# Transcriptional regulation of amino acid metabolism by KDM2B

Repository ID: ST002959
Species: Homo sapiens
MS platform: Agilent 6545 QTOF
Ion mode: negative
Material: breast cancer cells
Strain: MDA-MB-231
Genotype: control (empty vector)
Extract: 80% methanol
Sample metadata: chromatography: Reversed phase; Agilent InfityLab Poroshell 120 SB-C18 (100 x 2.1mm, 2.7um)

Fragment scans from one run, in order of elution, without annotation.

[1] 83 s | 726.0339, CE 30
78.9571/19.3
92.9268/20.0
94.9237/14.2
96.9683/6.8
198.9167/13.2
216.9267/7.2
240.9278/12.3
272.9579/6.7
282.0366/22.5
300.0488/9.0
312.9475/12.2
323.0300/7.5
362.0091/9.9
381.9729/9.2
383.9847/6.4
384.9853/20.0
401.9940/86.0
402.9972/13.1
424.9750/47.5
444.0053/37.0
495.0146/31.3
513.0306/9.7
549.0330/6.0
571.9332/4.9
585.0516/38.9
606.0704/25.0
628.0626/100.0
629.0640/7.5

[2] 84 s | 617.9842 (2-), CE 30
92.9266/15.8
94.9236/21.5
96.9683/16.9
134.0467/12.3
198.9185/7.0
211.0021/6.6
262.9098/7.8
312.9523/12.6
322.8476/34.4
323.0300/7.6
328.0438/7.6
346.0540/41.2
401.9957/13.8
414.8951/11.4
424.8003/7.7
424.9830/6.8
429.9953/63.4
436.8774/39.8
448.0070/100.0
449.0059/23.4
466.8103/6.6
490.0161/18.7
491.0167/7.4
531.9446/11.4
549.9485/28.6
553.9218/9.4
571.9335/26.0
628.0643/14.2

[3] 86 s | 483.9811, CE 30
78.9571/23.6
134.0463/7.7
143.0445/2.1
150.0225/2.7
158.9246/33.3
176.9344/4.1
198.9185/3.0
272.9577/5.3
294.9383/9.1
312.9472/76.6
313.9526/2.3
328.0438/5.5
346.0540/30.5
384.9838/6.1
402.9956/3.8
408.0096/3.0
426.0232/9.4
429.9958/45.9
430.9977/2.9
448.0070/100.0
449.0075/7.2

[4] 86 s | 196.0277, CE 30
78.9574/2.2
79.9550/1.4
80.9638/1.0
96.9683/1.1
106.9793/2.1
124.0055/11.7
152.0010/11.9
160.8401/0.7
196.0285/100.0

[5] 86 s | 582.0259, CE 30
78.9572/28.4
96.9680/4.2
133.0135/8.1
134.0465/19.5
158.9247/17.6
198.9160/7.6
211.0025/5.1
272.9578/2.2
294.9394/7.4
312.9524/64.8
313.9526/2.2
328.0436/16.5
346.0537/40.8
347.0589/4.5
408.0090/9.4
426.0233/36.2
427.0259/2.2
429.9953/42.8
430.9935/4.1
448.0068/100.0
449.0064/11.3
450.0107/2.6
485.9783/2.4

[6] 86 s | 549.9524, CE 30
78.9572/31.1
96.9683/3.1
134.0464/19.9
180.9068/2.6
211.0017/19.9
282.8560/3.6
294.9383/23.0
300.8633/4.3
312.9520/13.5
328.0435/7.0
346.0533/22.1
396.8904/3.1
414.8947/16.7
429.9951/100.0
430.9946/6.4
448.0063/20.3
530.9457/9.4
531.9435/9.2

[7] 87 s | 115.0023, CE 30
64.4770/5.5
69.6506/22.4
71.0123/100.0
72.0155/5.5
88.7982/4.4
115.0026/17.9

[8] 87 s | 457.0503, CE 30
78.9573/43.0
96.9683/25.4
128.0344/3.3
133.0133/6.8
138.9791/2.1
143.0445/4.2
158.9247/8.0
176.9343/8.8
196.0285/2.4
211.0016/11.1
272.9579/2.1
280.0234/6.2
282.0366/2.0
322.0466/5.7
323.0296/100.0
324.0336/5.8
384.9859/2.5

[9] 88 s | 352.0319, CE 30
92.9267/2.3
96.9683/2.5
115.0023/15.5
133.0132/100.0
134.0172/2.3
196.0282/68.8
197.0320/2.1
214.9494/2.1

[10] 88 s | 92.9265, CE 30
52.1921/1.2
69.3670/1.4
71.0912/1.2
71.4221/2.5
84.4017/1.3
92.9267/100.0

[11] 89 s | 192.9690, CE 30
115.0026/13.9
116.0057/2.1
133.0134/100.0
134.0172/9.4
135.0176/3.8

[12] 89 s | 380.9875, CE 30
78.9574/44.3
92.9267/3.6
94.9236/3.5
96.9682/35.5
110.0234/3.1
111.0185/4.4
138.9791/3.9
146.0443/7.7
150.9788/3.5
154.9951/2.1
160.9603/4.0
164.0350/3.0
190.9715/5.1
192.9899/2.9
196.0285/4.4
211.0017/14.2
212.9547/6.2
229.9826/4.0
280.0213/12.3
302.0055/43.6
322.1124/2.2
323.0297/100.0
324.0291/6.1
345.0113/11.1
